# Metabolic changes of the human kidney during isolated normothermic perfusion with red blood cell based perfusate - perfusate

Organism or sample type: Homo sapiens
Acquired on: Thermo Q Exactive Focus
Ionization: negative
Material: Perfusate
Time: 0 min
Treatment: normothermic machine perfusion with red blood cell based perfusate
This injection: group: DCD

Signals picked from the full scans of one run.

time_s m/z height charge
1232 313.931 6.1e4 -
1234 96.977 1.5e5 -
1234 157.976 5.0e4 -
1235 125.900 3.1e4 -
1235 140.986 5.0e4 -
1236 364.056 8.5e4 -
1237 76.970 1.4e5 -
1243 95.980 2.4e5 -
1243 140.986 4.8e4 -
1243 125.900 3.9e4 -
1247 96.977 1.4e5 -
1247 144.975 7.0e4 -
1248 76.970 1.4e5 -
1251 96.977 1.5e5 -
1251 125.900 3.2e4 -
1253 140.986 4.5e4 -
1258 96.977 1.6e5 -
1259 125.900 3.4e4 -
1260 370.061 1.5e5 -
1260 240.871 4.6e4 -
1262 119.000 3.1e4 -
1263 125.900 3.2e4 -
1264 96.977 1.4e5 -
1266 76.970 1.4e5 -
1266 96.977 1.5e5 -
1267 162.893 3.5e4 -
1267 234.872 3.0e4 -
1267 96.977 1.3e5 -
1268 76.970 1.4e5 -
1268 140.986 4.6e4 -
1269 96.977 1.5e5 -
1272 308.060 1.1e5 -
1276 76.970 1.4e5 -
1279 468.030 5.4e4 -
1281 140.986 4.7e4 -
1284 125.900 3.3e4 -
1287 238.870 3.4e4 -
1288 96.977 1.5e5 -
1289 76.970 1.4e5 -
1290 96.977 1.4e5 -
1290 188.965 3.6e4 -
1292 237.871 3.4e4 -
1294 96.977 1.3e5 -
1296 125.900 3.2e4 -
1297 96.977 1.4e5 -
1297 98.967 7.6e4 -
1298 140.986 4.2e4 -
1300 96.977 1.4e5 -
1302 76.970 1.5e5 -
1302 198.954 6.5e4 -
1304 322.055 1.5e5 -
1304 194.939 2.9e4 -
1308 114.934 1.3e5 -
1310 174.956 5.4e4 -
1311 96.977 1.3e5 -
1311 404.014 6.9e4 -
1313 324.052 6.1e4 -
1315 213.964 4.1e4 -
1316 336.898 6.0e4 -
1317 174.956 4.0e4 -
1320 219.175 9.2e4 -
1321 174.956 4.6e4 -
1324 187.051 4.4e4 -
1326 96.977 1.2e5 -
1327 160.061 3.0e4 -
1327 152.035 7.1e4 -
1329 96.977 1.3e5 -
1333 187.107 1.8e5 -
1333 316.890 5.8e4 -
1334 118.005 3.9e4 -
1336 158.127 3.0e4 -
1338 192.078 3.8e4 -
1338 125.900 2.9e4 -
1341 96.977 1.2e5 -
1343 96.977 1.2e5 -
1343 293.176 3.3e4 -
1347 140.986 4.9e4 -
1347 348.104 3.2e4 -
1348 276.932 1.3e5 -
1348 199.170 7.5e4 -
1350 129.092 6.6e4 -
1350 189.140 8.8e4 -
1350 248.080 3.6e4 -
1350 96.977 1.2e5 -
1350 171.831 4.4e4 -
1351 201.122 6.6e4 -
1351 125.900 2.9e4 -
1352 140.986 4.3e4 -
1353 125.900 3.1e4 -
1355 235.120 5.0e4 -
1355 215.138 3.7e4 -
1355 205.160 1.8e5 -
1356 123.989 6.8e4 -
1356 257.939 3.5e4 -
1357 214.071 2.1e5 -
1358 194.856 3.9e4 -
1358 167.837 7.6e4 -
1358 196.853 3.8e4 -
1359 87.045 9.6e4 -
1360 96.986 7.8e4 -
1360 214.047 4.4e4 -
1360 282.252 3.5e4 -
1361 284.267 2.4e5 -
1361 325.184 7.7e4 -
1361 96.977 1.1e5 -
1361 172.088 9.6e4 -
1362 258.921 4.4e4 -
1362 194.093 4.3e4 -
1362 275.935 3.6e4 -
1363 118.927 8.4e4 -
1364 248.973 2.3e5 -
1364 217.854 9.4e4 -
1364 137.892 3.3e4 -
1365 241.217 1.2e5 1
1365 311.168 7.4e4 -
1367 394.868 3.4e4 -
1368 158.939 1.1e5 -
1369 161.108 8.7e4 -
1369 83.033 1.1e5 -
1369 164.091 4.7e4 -
1369 150.075 3.5e4 -
1369 227.202 2.0e5 -
1369 158.956 7.7e4 -
1369 257.240 3.8e4 -
1369 126.905 3.6e4 -
1370 96.977 1.1e5 -
1371 140.986 4.6e4 -
1371 183.097 6.9e4 -
1371 297.153 3.0e4 -
1373 132.868 1.5e5 -
1373 135.895 1.2e5 -
1373 175.124 6.0e4 -
1373 339.200 4.7e4 -
1373 150.112 3.0e4 -
1373 134.865 8.1e4 -
1373 269.249 6.7e4 -
1373 214.859 4.6e4 -
1373 339.927 3.1e4 -
1373 294.831 3.1e4 -
1373 176.984 8.9e4 -
1374 214.135 2.5e5 -
1374 151.051 1.5e5 -
1374 134.973 8.6e4 -
1374 159.075 6.2e4 -
1374 209.130 3.7e4 -
1374 111.020 1.0e5 -
1374 228.205 3.1e4 -
1375 132.900 6.6e4 -
1375 160.935 4.6e4 -
1375 146.025 5.2e4 -
1376 221.104 1.7e5 -
1376 101.061 1.1e5 -
1376 357.937 4.5e4 -
1376 141.924 3.1e4 -
1377 84.009 1.1e5 -
1377 180.078 4.4e4 -
1378 131.061 4.2e4 -
1378 140.986 3.9e4 -
1378 253.217 1.2e5 -
1378 145.077 1.1e5 -
1378 243.899 8.8e4 -
1378 116.010 5.1e4 -
1378 137.072 4.7e4 -
1378 163.008 3.2e4 -
1378 178.963 3.1e4 -
1379 206.942 2.4e5 -
1379 148.096 8.3e4 -
1379 270.088 7.0e4 -
1379 371.055 3.8e4 -
1379 245.895 3.5e4 -
1379 125.900 3.1e4 -
1379 141.067 2.9e4 -
1379 281.249 1.6e5 -
1379 161.913 1.3e5 -
1379 86.000 9.2e4 -
1379 160.954 7.6e4 -
1379 136.863 3.6e4 -
1379 333.131 2.9e4 -
1380 349.074 1.8e5 -
1380 169.834 8.4e4 -
1380 319.152 4.0e4 -
1380 298.913 3.4e4 -
1380 119.061 6.8e4 -
1380 101.981 3.5e4 -
1380 146.966 2.5e5 -
1380 123.056 2.2e5 -
1380 210.088 1.3e5 -
1380 81.046 1.1e5 -
1382 232.925 5.7e4 -
1391 76.970 3.2e4 -
1396 76.970 3.3e4 -
1400 76.970 3.3e4 -
1404 76.970 3.8e4 -
1421 96.977 3.0e4 -
1425 276.932 6.2e4 -
1429 87.045 3.2e4 -
1432 96.977 3.5e4 -
1435 322.055 9.6e4 1
1436 357.937 3.8e4 1
1439 96.977 4.1e4 -
